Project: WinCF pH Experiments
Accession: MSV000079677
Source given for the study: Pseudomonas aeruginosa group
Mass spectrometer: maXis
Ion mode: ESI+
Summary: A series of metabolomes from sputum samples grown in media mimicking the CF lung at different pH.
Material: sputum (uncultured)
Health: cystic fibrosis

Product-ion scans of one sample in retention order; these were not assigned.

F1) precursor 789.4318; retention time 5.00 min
229.1559 = 1000;
682.3610 = 335;
486.2440 = 316;
230.1531 = 241;
668.3658 = 235;
487.2411 = 233;
488.2956 = 203;
555.2725 = 203;
669.3646 = 195;
229.9273 = 185;
378.2672 = 168;
505.5117 = 144;
587.2595 = 140;
649.8543 = 140;
458.2405 = 136;
373.1616 = 132;
230.1176 = 130;
508.8020 = 130;
656.6013 = 130;
785.3624 = 130;
86.0938 = 126;
133.0901 = 126;
586.7693 = 126;
287.2119 = 124;
751.4161 = 124;
683.3589 = 120;
201.1227 = 118;
233.1204 = 116;
259.1128 = 116;
354.2278 = 114;
593.1134 = 114;
136.0834 = 112;
211.0614 = 107;
232.1755 = 107;
342.2378 = 107;
618.8015 = 107

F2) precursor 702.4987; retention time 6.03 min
288.2914 = 1000;
184.0738 = 409;
339.2843 = 261;
571.3286 = 252;
213.1631 = 232;
437.1890 = 224;
561.5356 = 208;
563.5300 = 179;
185.0787 = 175;
129.1297 = 168;
288.3303 = 168;
113.1028 = 159;
289.2968 = 159;
331.1692 = 159;
214.9284 = 155;
107.0859 = 153;
84.0640 = 148;
268.2620 = 148;
151.1505 = 146;
96.0865 = 142;
306.2825 = 142;
438.1957 = 142;
316.1537 = 139;
120.9857 = 137;
247.2135 = 137;
184.0941 = 135;
282.1540 = 135;
290.3228 = 135;
86.0919 = 133;
247.2416 = 133;
124.9979 = 130;
502.2184 = 130;
552.3831 = 130;
407.1764 = 128;
223.1686 = 126;
244.2590 = 124

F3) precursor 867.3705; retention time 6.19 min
453.1682 = 1000;
454.1729 = 326;
455.1655 = 141;
437.1958 = 73;
454.2889 = 52;
454.2173 = 36;
440.7612 = 32;
280.1342 = 28;
452.3209 = 28;
440.2355 = 27;
143.0838 = 26;
227.0428 = 26;
627.3754 = 26;
86.0956 = 26;
200.2103 = 26;
325.1593 = 25;
525.1901 = 25;
314.2763 = 24;
457.1721 = 24;
704.9162 = 24;
258.1491 = 24;
281.1532 = 24;
511.1315 = 23;
164.9265 = 23;
561.8090 = 22;
264.2659 = 22;
267.1302 = 22;
525.0944 = 22;
623.1405 = 22;
606.5577 = 21;
341.8679 = 21;
453.8441 = 21;
455.2130 = 21;
651.1418 = 21;
216.0986 = 20;
751.3124 = 20

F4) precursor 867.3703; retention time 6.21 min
453.1686 = 1000;
454.1701 = 288;
455.1607 = 214;
607.5638 = 182;
293.2226 = 176;
476.2231 = 176;
737.1427 = 171;
436.7557 = 167;
605.5635 = 158;
437.2056 = 153;
269.1288 = 151;
229.1233 = 149;
293.1171 = 149;
310.1248 = 146;
644.2416 = 144;
123.1116 = 142;
615.2955 = 142;
132.0990 = 140;
603.5775 = 135;
126.0514 = 133;
135.0835 = 131;
138.0896 = 131;
478.1685 = 131;
523.0876 = 131;
346.1779 = 128;
415.2100 = 128;
675.0610 = 128;
411.1221 = 124;
525.2767 = 124;
604.5319 = 124;
698.1345 = 124;
706.3679 = 124;
413.2680 = 122;
485.2668 = 122;
187.1082 = 119;
722.4024 = 119

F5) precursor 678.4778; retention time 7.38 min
184.0743 = 1000;
85.1001 = 255;
291.2317 = 217;
89.0616 = 211;
335.2624 = 206;
247.2103 = 165;
495.2313 = 141;
395.2348 = 137;
265.1636 = 129;
365.2798 = 129;
365.2365 = 127;
264.2723 = 113;
392.2209 = 113;
261.2661 = 108;
165.0849 = 106;
380.2491 = 106;
535.3217 = 106;
134.0872 = 105;
147.0855 = 103;
185.0795 = 103;
377.2638 = 103;
395.3151 = 103;
565.1168 = 101;
376.2131 = 95;
537.5159 = 95;
305.2468 = 93;
618.3663 = 93;
133.0887 = 91;
292.2382 = 91;
292.9163 = 91;
556.2256 = 90;
573.3214 = 90;
233.1639 = 88;
223.1479 = 87;
322.2553 = 87;
349.2309 = 87

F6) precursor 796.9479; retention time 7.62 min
366.1409 = 1000;
184.0733 = 833;
794.5998 = 311;
520.5131 = 230;
204.0870 = 229;
168.0651 = 144;
367.1447 = 135;
186.0765 = 128;
655.6158 = 120;
138.0527 = 118;
99.0691 = 107;
732.2850 = 95;
503.4997 = 90;
653.5588 = 86;
216.2066 = 83;
89.0439 = 82;
136.8450 = 82;
232.0905 = 82;
701.2258 = 81;
75.1032 = 79;
98.0665 = 79;
512.2194 = 79;
221.1361 = 75;
357.1442 = 74;
502.3341 = 73;
781.5003 = 72;
429.3015 = 70;
731.2759 = 70;
656.5446 = 69;
187.0755 = 68;
794.5057 = 68;
126.0513 = 67;
657.5861 = 67;
690.4242 = 67;
734.2792 = 66;
504.2681 = 64

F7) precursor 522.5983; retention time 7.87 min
522.5959 = 1000;
184.0754 = 275;
140.0667 = 242;
183.2188 = 180;
149.0926 = 171;
173.0218 = 144;
259.2076 = 142;
250.2611 = 135;
267.1956 = 135;
303.2430 = 135;
166.1011 = 133;
251.1928 = 133;
271.2137 = 129;
166.0683 = 126;
179.1731 = 126;
311.2533 = 126;
187.1139 = 124;
286.3123 = 124;
223.0858 = 122;
221.1187 = 120;
265.1880 = 120;
301.1938 = 120;
165.1080 = 117;
277.2707 = 117;
441.3378 = 117;
165.9751 = 113;
197.0643 = 113;
269.2596 = 111;
196.1334 = 109;
435.2204 = 109;
441.2334 = 109;
233.9479 = 106;
270.3207 = 104;
297.2353 = 104;
346.7851 = 102;
363.1958 = 102

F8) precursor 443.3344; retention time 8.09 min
443.3312 = 1000;
134.0734 = 164;
93.0727 = 146;
244.2222 = 137;
315.2426 = 137;
176.9712 = 131;
111.1160 = 126;
127.0509 = 124;
167.0676 = 124;
89.1021 = 122;
190.1194 = 120;
222.0684 = 118;
163.0403 = 113;
441.1077 = 113;
81.0657 = 107;
252.1449 = 107;
128.0657 = 106;
259.1657 = 102;
269.3278 = 102;
137.1289 = 100;
203.0300 = 100;
329.7708 = 100;
97.0613 = 97;
164.9853 = 93;
208.1116 = 93;
247.1573 = 93;
305.2572 = 93;
376.7530 = 93;
122.0658 = 91;
369.3203 = 91;
331.1404 = 89;
377.3050 = 89;
441.3281 = 89;
123.0829 = 87;
309.1139 = 87;
207.1749 = 86

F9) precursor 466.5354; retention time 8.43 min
466.5346 = 1000;
123.0475 = 101;
295.3092 = 86;
354.1901 = 85;
140.0822 = 83;
237.1692 = 83;
281.1064 = 75;
118.0908 = 74;
240.2373 = 74;
271.2427 = 74;
296.2631 = 74;
376.3285 = 74;
86.0955 = 73;
452.4644 = 71;
125.0667 = 70;
115.0859 = 69;
204.1758 = 69;
214.2498 = 69;
384.3376 = 69;
122.0002 = 67;
403.8578 = 67;
86.9016 = 66;
144.9971 = 66;
220.1389 = 66;
365.0311 = 66;
113.0605 = 65;
173.1287 = 65;
137.0985 = 63;
379.3694 = 63;
411.3182 = 63;
91.0604 = 62;
182.0928 = 62;
111.0384 = 59;
220.1764 = 59;
333.3250 = 59;
179.1116 = 58

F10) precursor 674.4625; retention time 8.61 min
323.1869 = 1000;
267.1229 = 776;
433.1856 = 469;
184.0724 = 387;
324.1920 = 282;
527.3016 = 241;
471.2382 = 235;
415.1746 = 233;
528.3035 = 137;
490.2547 = 134;
489.2498 = 132;
545.3063 = 122;
416.1817 = 106;
434.1869 = 90;
219.1733 = 86;
268.1270 = 84;
149.0598 = 82;
79.9545 = 69;
201.0972 = 61;
379.2524 = 60;
583.3597 = 59;
603.5084 = 59;
323.0764 = 58;
227.9872 = 56;
322.6808 = 54;
446.2030 = 53;
205.1212 = 52;
380.2391 = 52;
101.0596 = 51;
147.0678 = 51;
220.9825 = 50;
239.2463 = 50;
546.3171 = 50;
351.3080 = 49;
472.2437 = 49;
204.0849 = 48

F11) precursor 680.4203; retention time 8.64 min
680.4224 = 1000;
184.0734 = 632;
343.2586 = 133;
282.3244 = 126;
678.3757 = 124;
360.3297 = 121;
179.1037 = 105;
287.3184 = 101;
348.3005 = 101;
397.2462 = 99;
227.1387 = 96;
433.2980 = 96;
138.0523 = 95;
677.4911 = 95;
269.1354 = 92;
381.2498 = 92;
169.0726 = 89;
678.4705 = 89;
337.2198 = 84;
430.3115 = 84;
547.5305 = 84;
649.6313 = 83;
139.1006 = 81;
151.8675 = 81;
270.1015 = 81;
268.3012 = 78;
351.2896 = 78;
311.2425 = 77;
605.9774 = 77;
151.0919 = 75;
422.4308 = 74;
607.4218 = 74;
118.0844 = 72;
185.0741 = 72;
336.2130 = 72;
421.2545 = 72

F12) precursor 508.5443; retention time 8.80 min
508.5473 = 1000;
184.0742 = 309;
265.2687 = 201;
264.2658 = 156;
256.2592 = 152;
138.0577 = 135;
286.3097 = 133;
284.2917 = 124;
340.3591 = 119;
282.3201 = 116;
336.3632 = 116;
496.3580 = 116;
236.1297 = 113;
96.0826 = 104;
241.1967 = 104;
270.3221 = 103;
158.0860 = 98;
266.1444 = 98;
277.1414 = 98;
121.1105 = 96;
119.0916 = 93;
220.1324 = 93;
451.3365 = 93;
505.3298 = 93;
102.0894 = 92;
253.2794 = 92;
254.2783 = 90;
366.1375 = 89;
424.3082 = 87;
465.3502 = 87;
163.1521 = 84;
246.1553 = 84;
186.0751 = 83;
492.5409 = 83;
226.2559 = 81;
248.1334 = 81

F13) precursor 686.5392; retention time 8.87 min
184.0736 = 1000;
177.1110 = 166;
185.0781 = 162;
669.5251 = 147;
670.4976 = 147;
133.0855 = 140;
686.5447 = 129;
343.1590 = 122;
135.1181 = 109;
361.2885 = 100;
377.3164 = 100;
589.4829 = 100;
518.3110 = 96;
382.3255 = 94;
532.3525 = 94;
500.5448 = 93;
86.0956 = 92;
669.4788 = 92;
258.2736 = 84;
89.0570 = 82;
280.1275 = 82;
282.1540 = 80;
375.2034 = 80;
523.4238 = 80;
549.5135 = 79;
159.0872 = 77;
436.6891 = 77;
629.4207 = 77;
265.1585 = 76;
503.5066 = 76;
288.1557 = 74;
388.2954 = 74;
390.2603 = 74;
627.4001 = 74;
288.3177 = 73;
331.2126 = 73

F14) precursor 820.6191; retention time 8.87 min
184.0744 = 1000;
185.0777 = 104;
820.6188 = 94;
305.9833 = 56;
818.5876 = 41;
762.5431 = 40;
293.0965 = 38;
703.5803 = 36;
761.5532 = 35;
266.9924 = 33;
393.2742 = 33;
635.5723 = 33;
763.5537 = 32;
817.6026 = 32;
265.2750 = 31;
366.1358 = 29;
434.3245 = 29;
667.5207 = 29;
186.0793 = 28;
309.3026 = 26;
516.3352 = 26;
763.4567 = 26;
320.0287 = 25;
508.3712 = 25;
236.1418 = 25;
632.5629 = 25;
139.9599 = 24;
303.9782 = 24;
532.2516 = 24;
88.0115 = 24;
675.6061 = 24;
666.4846 = 24;
767.4550 = 24;
799.5021 = 24;
399.1817 = 23;
634.5403 = 23

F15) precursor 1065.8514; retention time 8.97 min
725.5551 = 1000;
703.5713 = 670;
704.5816 = 578;
184.0739 = 542;
726.5696 = 294;
703.6508 = 258;
727.5793 = 227;
778.5319 = 210;
238.1442 = 154;
705.5830 = 154;
797.5657 = 154;
697.5422 = 152;
522.5884 = 145;
846.6229 = 142;
205.0890 = 137;
766.5892 = 137;
777.2844 = 137;
538.3696 = 133;
680.0811 = 133;
742.5755 = 128;
404.2383 = 125;
306.0813 = 123;
811.6450 = 123;
118.0846 = 120;
715.2725 = 120;
585.4562 = 118;
600.5052 = 118;
757.5707 = 118;
564.5459 = 113;
781.5353 = 113;
804.2820 = 113;
768.5692 = 111;
811.5871 = 111;
947.7354 = 111;
494.5687 = 108;
731.1193 = 108

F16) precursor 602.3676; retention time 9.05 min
602.3676 = 1000;
292.1562 = 405;
542.3440 = 338;
543.3479 = 276;
275.1406 = 223;
274.1428 = 212;
544.3556 = 210;
521.3855 = 208;
236.2367 = 197;
228.1366 = 180;
244.1416 = 178;
490.2387 = 169;
229.1415 = 165;
256.1358 = 165;
145.0667 = 161;
600.4285 = 161;
148.0700 = 154;
544.3886 = 152;
482.3253 = 150;
320.2922 = 143;
243.1084 = 141;
184.0731 = 139;
293.1522 = 139;
432.2271 = 139;
357.3024 = 137;
407.2289 = 137;
431.2375 = 135;
293.1989 = 133;
451.3536 = 133;
213.0820 = 131;
475.4689 = 129;
120.0867 = 126;
138.0568 = 126;
201.1396 = 126;
265.1490 = 126;
292.2069 = 124

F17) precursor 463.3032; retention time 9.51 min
463.3051 = 1000;
461.3617 = 762;
242.2840 = 610;
298.3474 = 518;
292.3180 = 512;
85.1007 = 476;
137.0941 = 421;
344.3093 = 421;
132.1036 = 396;
172.1677 = 396;
228.2293 = 396;
152.1053 = 372;
163.1166 = 372;
427.2575 = 372;
243.0744 = 366;
257.1888 = 360;
179.1491 = 354;
270.2912 = 354;
124.0863 = 342;
102.0895 = 329;
351.1704 = 329;
243.2750 = 323;
270.3198 = 317;
97.1005 = 311;
201.1284 = 311;
203.1463 = 311;
165.1259 = 299;
405.0217 = 299;
140.1130 = 293;
187.0105 = 293;
268.2949 = 287;
334.3732 = 287;
88.0731 = 281;
242.2474 = 281;
422.0021 = 281;
229.9155 = 274

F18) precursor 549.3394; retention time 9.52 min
549.3398 = 1000;
225.0769 = 584;
207.0665 = 266;
489.3205 = 258;
161.0584 = 232;
376.3965 = 205;
437.2166 = 205;
179.0709 = 183;
189.0558 = 179;
226.0824 = 157;
377.1937 = 147;
185.0791 = 124;
377.4016 = 122;
165.0586 = 114;
139.0780 = 109;
167.0684 = 107;
394.4035 = 103;
547.4426 = 99;
105.0698 = 89;
294.3127 = 85;
490.3215 = 85;
434.2564 = 83;
293.1816 = 73;
435.2513 = 73;
247.0667 = 72;
433.2517 = 72;
133.0623 = 71;
205.0630 = 71;
183.0668 = 70;
321.1321 = 70;
254.2863 = 69;
376.1914 = 68;
227.0977 = 67;
547.3848 = 66;
178.0756 = 65;
209.0711 = 64

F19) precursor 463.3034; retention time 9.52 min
463.3012 = 1000;
297.7260 = 307;
242.2394 = 295;
252.8935 = 295;
175.1433 = 291;
291.1837 = 291;
317.2362 = 275;
100.0748 = 271;
420.3495 = 271;
228.2395 = 266;
308.2931 = 258;
199.0306 = 254;
222.2313 = 254;
179.9560 = 246;
298.3059 = 242;
240.2713 = 238;
345.9671 = 238;
207.0692 = 234;
436.2032 = 229;
419.3150 = 221;
166.1029 = 217;
199.0727 = 213;
279.1303 = 213;
231.1074 = 209;
229.1624 = 205;
258.8650 = 205;
249.1959 = 201;
256.2840 = 201;
165.1666 = 197;
169.0157 = 197;
417.3350 = 197;
461.4303 = 197;
273.1417 = 193;
461.3580 = 193;
107.0850 = 188;
335.0330 = 188

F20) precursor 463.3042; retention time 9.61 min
463.3039 = 1000;
242.2477 = 326;
242.2819 = 168;
461.3710 = 157;
351.1787 = 143;
230.1446 = 128;
111.0443 = 118;
320.3314 = 118;
100.1127 = 114;
189.1602 = 114;
207.0631 = 114;
278.2777 = 112;
151.1531 = 111;
450.4714 = 111;
137.0611 = 109;
181.0550 = 109;
263.2621 = 107;
235.1107 = 105;
350.1766 = 105;
352.2031 = 105;
413.1875 = 105;
122.1043 = 103;
222.1159 = 102;
461.4435 = 102;
214.2578 = 96;
83.0846 = 94;
233.8445 = 94;
256.2652 = 94;
157.0580 = 93;
243.2449 = 93;
105.0694 = 91;
297.1469 = 91;
101.0697 = 89;
273.1846 = 89;
167.0318 = 86;
201.1679 = 86

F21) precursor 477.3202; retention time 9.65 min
477.3182 = 1000;
135.1158 = 510;
256.2714 = 510;
365.1893 = 464;
241.0979 = 451;
365.2935 = 438;
153.0559 = 405;
265.2493 = 405;
124.0884 = 399;
418.3470 = 399;
305.1704 = 386;
163.1495 = 373;
261.2597 = 359;
363.3243 = 359;
174.0901 = 340;
67.9027 = 333;
337.2745 = 333;
364.2153 = 333;
279.2799 = 327;
283.2671 = 327;
215.1034 = 314;
259.2394 = 314;
218.1197 = 307;
91.0510 = 301;
91.9885 = 294;
277.1182 = 294;
339.2890 = 294;
432.4088 = 294;
433.1697 = 294;
439.8729 = 294;
133.1016 = 288;
376.3134 = 288;
125.1358 = 274;
207.1206 = 268;
307.6862 = 268;
242.2820 = 261

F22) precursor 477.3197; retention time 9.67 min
477.3152 = 1000;
153.0528 = 280;
253.0673 = 167;
172.0867 = 159;
125.0611 = 155;
171.0724 = 153;
325.1807 = 153;
236.2060 = 143;
417.2997 = 143;
189.0984 = 137;
248.1677 = 137;
371.3514 = 129;
95.0895 = 127;
418.2979 = 127;
111.0483 = 125;
155.0687 = 122;
282.1807 = 120;
306.2720 = 120;
305.1667 = 118;
172.0685 = 114;
206.1889 = 114;
378.3210 = 114;
380.9043 = 114;
155.1479 = 108;
256.2590 = 106;
133.0992 = 104;
144.0746 = 104;
179.0717 = 104;
397.8801 = 104;
154.0579 = 102;
163.1139 = 102;
173.1470 = 100;
474.3378 = 100;
197.1142 = 98;
390.3075 = 98;
155.0241 = 94

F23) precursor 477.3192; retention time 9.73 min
477.3210 = 1000;
153.0552 = 538;
365.1935 = 499;
305.1720 = 308;
125.0618 = 206;
154.0592 = 181;
129.0981 = 168;
253.0674 = 166;
475.4141 = 166;
474.3600 = 150;
171.0651 = 146;
179.0452 = 144;
135.0475 = 140;
148.0457 = 135;
340.3149 = 125;
475.2845 = 125;
304.0462 = 120;
367.2107 = 118;
294.3162 = 116;
138.1013 = 114;
193.0469 = 112;
451.7165 = 108;
417.2708 = 105;
155.0626 = 103;
137.1312 = 101;
168.1408 = 101;
269.9774 = 101;
417.3165 = 101;
459.3873 = 101;
167.0702 = 99;
367.1383 = 99;
147.1208 = 97;
325.1880 = 97;
338.2864 = 97;
342.1987 = 97;
152.1125 = 95

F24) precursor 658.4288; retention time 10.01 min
658.4291 = 1000;
292.1555 = 259;
310.1651 = 235;
246.1490 = 188;
598.4102 = 146;
184.0715 = 142;
180.9013 = 140;
111.0553 = 111;
293.1561 = 111;
203.1434 = 106;
258.1652 = 106;
266.1559 = 106;
323.2947 = 101;
248.8448 = 95;
288.3180 = 93;
314.1461 = 93;
327.2166 = 93;
487.2791 = 90;
577.4652 = 90;
244.1416 = 89;
352.1807 = 89;
546.3378 = 89;
164.0777 = 87;
274.1429 = 85;
381.2694 = 85;
487.3274 = 85;
547.3122 = 85;
321.3176 = 84;
425.2661 = 84;
101.0677 = 82;
272.1703 = 81;
275.2320 = 79;
540.3958 = 79;
218.1609 = 77;
393.2233 = 77;
169.0365 = 76

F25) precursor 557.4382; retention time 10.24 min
557.4374 = 1000;
311.2963 = 314;
272.1274 = 151;
555.5459 = 145;
166.1106 = 141;
540.4646 = 141;
62.9543 = 133;
151.1480 = 133;
124.0861 = 127;
227.2076 = 127;
519.5836 = 127;
555.3116 = 127;
153.0234 = 125;
297.2802 = 119;
101.0596 = 117;
147.0871 = 117;
536.5713 = 113;
555.3432 = 113;
205.0630 = 111;
449.2567 = 111;
135.1181 = 109;
136.0602 = 109;
274.9812 = 109;
271.2795 = 107;
300.1214 = 105;
260.2003 = 103;
271.1282 = 103;
343.3469 = 103;
554.5937 = 101;
197.1896 = 99;
282.2809 = 99;
286.3029 = 99;
283.2620 = 95;
272.2816 = 93;
329.2151 = 93;
270.2804 = 91

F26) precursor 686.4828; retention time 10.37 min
251.0923 = 1000;
269.1036 = 597;
233.0794 = 429;
308.1497 = 334;
325.1642 = 273;
252.0985 = 228;
309.1483 = 184;
631.4198 = 155;
337.2799 = 141;
367.1670 = 133;
381.2239 = 133;
307.1502 = 118;
205.0856 = 116;
326.1646 = 103;
289.1082 = 102;
290.1367 = 101;
111.0489 = 95;
311.1146 = 90;
189.1039 = 88;
683.3653 = 86;
517.3341 = 85;
364.2180 = 83;
437.2828 = 83;
234.1500 = 81;
174.1215 = 80;
183.9108 = 80;
211.0613 = 79;
183.0599 = 78;
124.0862 = 76;
171.1181 = 76;
151.9850 = 75;
254.0740 = 74;
482.5513 = 74;
244.1380 = 73;
282.2108 = 72;
335.2223 = 72

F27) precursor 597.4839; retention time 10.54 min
225.0767 = 1000;
264.1240 = 565;
281.1384 = 392;
262.1072 = 371;
595.4521 = 318;
207.0658 = 272;
133.0650 = 176;
161.0597 = 151;
123.1182 = 143;
218.1178 = 133;
595.4082 = 133;
226.0788 = 123;
209.1136 = 118;
238.1070 = 118;
488.2921 = 116;
220.0929 = 114;
151.0845 = 103;
179.0691 = 102;
236.1287 = 99;
337.2034 = 96;
208.0702 = 90;
265.1273 = 90;
189.0569 = 89;
338.1840 = 84;
451.2971 = 84;
197.1031 = 83;
280.1188 = 79;
168.1047 = 77;
263.1089 = 77;
296.3248 = 76;
85.1024 = 75;
190.1210 = 75;
523.4285 = 75;
127.1406 = 73;
254.1405 = 73;
266.1305 = 72

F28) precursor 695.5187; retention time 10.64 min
320.1504 = 1000;
302.1358 = 438;
184.0773 = 287;
321.1538 = 242;
274.1413 = 215;
394.2200 = 193;
495.2673 = 158;
297.7265 = 156;
275.1537 = 149;
640.4603 = 143;
256.1367 = 139;
280.1213 = 134;
135.0453 = 133;
141.1031 = 131;
514.5265 = 112;
191.1819 = 111;
291.7778 = 107;
525.3093 = 106;
319.8159 = 104;
124.0841 = 101;
271.0763 = 99;
305.2541 = 99;
197.1062 = 97;
322.1843 = 97;
376.2009 = 97;
610.4589 = 97;
374.2383 = 96;
330.2038 = 94;
378.2150 = 94;
566.3829 = 94;
135.8541 = 92;
139.1172 = 92;
186.0875 = 92;
322.1562 = 92;
302.1710 = 91;
217.7971 = 89

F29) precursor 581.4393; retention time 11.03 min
581.4376 = 1000;
254.2874 = 267;
536.5738 = 188;
282.3152 = 145;
282.2753 = 136;
281.2882 = 128;
579.3526 = 124;
98.1041 = 121;
299.3026 = 116;
419.3195 = 115;
534.5662 = 105;
578.6636 = 105;
492.5441 = 102;
335.2299 = 99;
149.1363 = 98;
267.9987 = 95;
338.3343 = 95;
240.2623 = 93;
511.4511 = 92;
562.7663 = 92;
563.6013 = 92;
99.0811 = 91;
197.1675 = 91;
483.4298 = 91;
366.4115 = 88;
242.2198 = 86;
537.5709 = 86;
522.3563 = 85;
284.2618 = 83;
326.9687 = 83;
308.3458 = 82;
205.1202 = 80;
361.3078 = 78;
562.5966 = 78;
121.1018 = 76;
495.5635 = 76

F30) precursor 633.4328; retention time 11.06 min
633.4308 = 1000;
241.0683 = 429;
521.3072 = 334;
523.3225 = 271;
268.2966 = 223;
409.1771 = 176;
631.5381 = 161;
169.0470 = 156;
494.5730 = 152;
631.4803 = 150;
250.2486 = 139;
195.0603 = 137;
169.0961 = 135;
295.2654 = 135;
608.4860 = 132;
96.0847 = 128;
546.5734 = 128;
125.0781 = 126;
253.2702 = 126;
269.3021 = 126;
368.3969 = 126;
124.0850 = 124;
184.0755 = 124;
153.1269 = 121;
287.3132 = 121;
364.2574 = 121;
198.0870 = 119;
389.2603 = 119;
616.6628 = 119;
118.0867 = 117;
631.4207 = 115;
522.5928 = 113;
299.0553 = 111;
306.1612 = 111;
447.3466 = 111;
617.6456 = 111

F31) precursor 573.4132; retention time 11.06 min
573.4158 = 1000;
270.2489 = 168;
137.1314 = 151;
241.1692 = 130;
271.2531 = 120;
183.1731 = 117;
155.1061 = 115;
123.0897 = 110;
571.5131 = 107;
147.0945 = 105;
291.7984 = 103;
189.1124 = 102;
250.1511 = 100;
341.3206 = 100;
433.4392 = 100;
225.1839 = 95;
460.2703 = 95;
571.4523 = 95;
81.0730 = 93;
284.2988 = 93;
155.1407 = 92;
118.0860 = 90;
345.1325 = 90;
138.0968 = 88;
294.2007 = 88;
495.3912 = 88;
243.1427 = 86;
541.3762 = 86;
570.3843 = 86;
133.0857 = 85;
445.8386 = 85;
470.3683 = 85;
454.4971 = 83;
259.1725 = 81;
343.2185 = 81;
419.3197 = 81

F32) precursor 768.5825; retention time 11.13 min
184.0741 = 1000;
86.0972 = 121;
768.5867 = 105;
101.0725 = 85;
422.2552 = 59;
124.0176 = 54;
627.5307 = 53;
725.4955 = 51;
124.9980 = 51;
185.0745 = 51;
79.0860 = 50;
94.0765 = 48;
319.3359 = 48;
709.5157 = 48;
646.5446 = 46;
631.5711 = 44;
766.5638 = 43;
164.0700 = 42;
282.1809 = 41;
629.5488 = 40;
630.5469 = 40;
164.0094 = 38;
347.2937 = 38;
350.1468 = 38;
627.6047 = 38;
631.5051 = 38;
486.8973 = 38;
690.1376 = 38;
409.7277 = 37;
585.4796 = 37;
766.5136 = 37;
287.2287 = 36;
313.2870 = 36;
255.2288 = 35;
679.5620 = 35;
81.0336 = 34

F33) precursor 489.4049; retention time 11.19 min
213.1315 = 1000;
99.9974 = 894;
132.1037 = 871;
175.1147 = 788;
442.2596 = 788;
487.4237 = 776;
172.1209 = 765;
123.1161 = 718;
242.2230 = 694;
121.1062 = 670;
124.0863 = 659;
242.2943 = 659;
297.2738 = 635;
401.2542 = 635;
487.5148 = 635;
474.4338 = 600;
486.5123 = 600;
189.0905 = 588;
419.3238 = 588;
206.1094 = 577;
226.2680 = 577;
487.1478 = 577;
179.1146 = 565;
187.0405 = 565;
263.2365 = 553;
400.3986 = 553;
155.1135 = 541;
474.3732 = 541;
480.2796 = 529;
270.3273 = 518;
449.3586 = 506;
268.2982 = 494

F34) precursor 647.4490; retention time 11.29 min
647.4476 = 1000;
286.1425 = 256;
350.1567 = 175;
304.1535 = 172;
535.3224 = 139;
262.1377 = 99;
305.1601 = 90;
240.1421 = 87;
360.2204 = 85;
229.0711 = 78;
645.5018 = 78;
306.1541 = 73;
407.2322 = 73;
535.4135 = 71;
196.0999 = 70;
232.0938 = 69;
388.2841 = 68;
253.0707 = 67;
361.2171 = 67;
191.1295 = 65;
557.4267 = 65;
145.1050 = 62;
282.2737 = 62;
150.0650 = 61;
475.3172 = 60;
211.0642 = 59;
285.2685 = 58;
349.1358 = 57;
536.3305 = 57;
166.1107 = 55;
226.1214 = 54;
279.0888 = 53;
407.2971 = 52;
587.4375 = 52;
203.1264 = 51;
265.2883 = 51

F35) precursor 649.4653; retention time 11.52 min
649.4631 = 1000;
647.4485 = 764;
213.0757 = 346;
589.4417 = 184;
535.3226 = 141;
211.0574 = 130;
536.3257 = 91;
151.0724 = 72;
537.3350 = 72;
424.1937 = 72;
264.2685 = 67;
590.4508 = 67;
139.0749 = 64;
477.3823 = 61;
632.6310 = 59;
423.1901 = 56;
588.4239 = 56;
304.1608 = 55;
475.3107 = 55;
591.4501 = 55;
242.7645 = 52;
177.1141 = 51;
195.0642 = 51;
344.2190 = 48;
478.3214 = 46;
234.1150 = 45;
215.0703 = 45;
288.2268 = 44;
169.1968 = 43;
229.0753 = 43;
240.1390 = 43;
461.4776 = 43;
147.1154 = 42;
322.2197 = 42;
587.4214 = 42;
101.0697 = 42

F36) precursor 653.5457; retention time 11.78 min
225.0762 = 1000;
243.0876 = 225;
207.0657 = 180;
264.1245 = 136;
179.0701 = 134;
226.0805 = 81;
161.0606 = 79;
355.2113 = 65;
197.0816 = 45;
133.0642 = 40;
265.1282 = 37;
262.1076 = 36;
189.0566 = 31;
544.3550 = 29;
236.1275 = 28;
192.1394 = 26;
253.2699 = 26;
283.2772 = 26;
264.2713 = 24;
282.1371 = 24;
190.1246 = 21;
356.2150 = 21;
233.2277 = 20;
546.3743 = 20;
179.1836 = 20;
165.1054 = 19;
266.1255 = 18;
121.0646 = 18;
217.2692 = 18;
467.3362 = 17;
187.1736 = 17;
151.0745 = 17;
280.1221 = 17;
135.0408 = 16;
93.0689 = 16;
161.0338 = 16

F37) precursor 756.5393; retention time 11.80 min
184.0742 = 1000;
756.5362 = 618;
225.0766 = 284;
302.1394 = 227;
321.1491 = 220;
392.2848 = 200;
320.1514 = 171;
300.0682 = 142;
337.2758 = 142;
226.0792 = 128;
697.5236 = 127;
159.0722 = 124;
359.0305 = 124;
503.1037 = 117;
243.1083 = 114;
320.1817 = 111;
339.2836 = 111;
615.5660 = 108;
330.2807 = 106;
101.0783 = 104;
361.2753 = 104;
356.0895 = 102;
362.2778 = 100;
419.3029 = 99;
167.0573 = 95;
183.8703 = 93;
133.1038 = 90;
239.2556 = 89;
552.9439 = 89;
149.0488 = 88;
207.0660 = 88;
111.1201 = 85;
221.0741 = 85;
311.2565 = 85;
299.0681 = 83;
439.2184 = 81

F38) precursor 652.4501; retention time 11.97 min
264.2691 = 1000;
225.0750 = 634;
265.2704 = 309;
262.1088 = 266;
495.2589 = 226;
207.0684 = 214;
608.4089 = 192;
94.0668 = 181;
337.2026 = 165;
496.2703 = 165;
252.2648 = 162;
282.2846 = 160;
274.7374 = 153;
551.3231 = 153;
280.1143 = 149;
650.4521 = 149;
557.1494 = 147;
236.1327 = 144;
263.1087 = 144;
353.1286 = 142;
238.1561 = 138;
147.1305 = 133;
243.0911 = 133;
253.1275 = 133;
266.2853 = 133;
133.0602 = 131;
224.2330 = 131;
249.2336 = 131;
136.1158 = 129;
302.3018 = 129;
440.2188 = 129;
467.3289 = 126;
255.1810 = 124;
544.3603 = 124;
649.4675 = 124;
91.0566 = 122

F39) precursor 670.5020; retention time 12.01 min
670.5027 = 1000;
446.2517 = 185;
558.3740 = 167;
559.3909 = 140;
316.1329 = 106;
243.0806 = 97;
211.1019 = 93;
636.1795 = 90;
277.1304 = 88;
158.1385 = 86;
91.0510 = 84;
155.1010 = 78;
258.1812 = 78;
265.1808 = 78;
629.3673 = 77;
652.9393 = 77;
448.2129 = 76;
204.1460 = 74;
417.2664 = 74;
657.7481 = 74;
295.1116 = 73;
97.0770 = 71;
450.0665 = 71;
536.5568 = 71;
537.5715 = 71;
365.2253 = 70;
667.6139 = 70;
307.1915 = 68;
503.3957 = 68;
337.2281 = 67;
379.1725 = 67;
574.8173 = 67;
135.1182 = 66;
166.1057 = 64;
249.1334 = 64;
124.0863 = 63

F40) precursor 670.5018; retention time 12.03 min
670.5017 = 1000;
248.1240 = 115;
558.3751 = 109;
498.3727 = 94;
276.1181 = 92;
668.4021 = 89;
617.3040 = 88;
167.0394 = 87;
109.1010 = 76;
219.2161 = 73;
559.3826 = 73;
199.0577 = 72;
446.2491 = 72;
239.0927 = 71;
667.3917 = 69;
337.2391 = 68;
267.1823 = 65;
668.0553 = 64;
623.1109 = 63;
364.2562 = 59;
495.2889 = 59;
205.1371 = 58;
424.5088 = 58;
630.3648 = 58;
268.1287 = 56;
561.3903 = 56;
141.1643 = 55;
263.2458 = 55;
225.0733 = 53;
446.3125 = 52;
565.4003 = 52;
126.1295 = 51;
317.1302 = 51;
295.1393 = 50;
376.1437 = 50;
428.2399 = 50
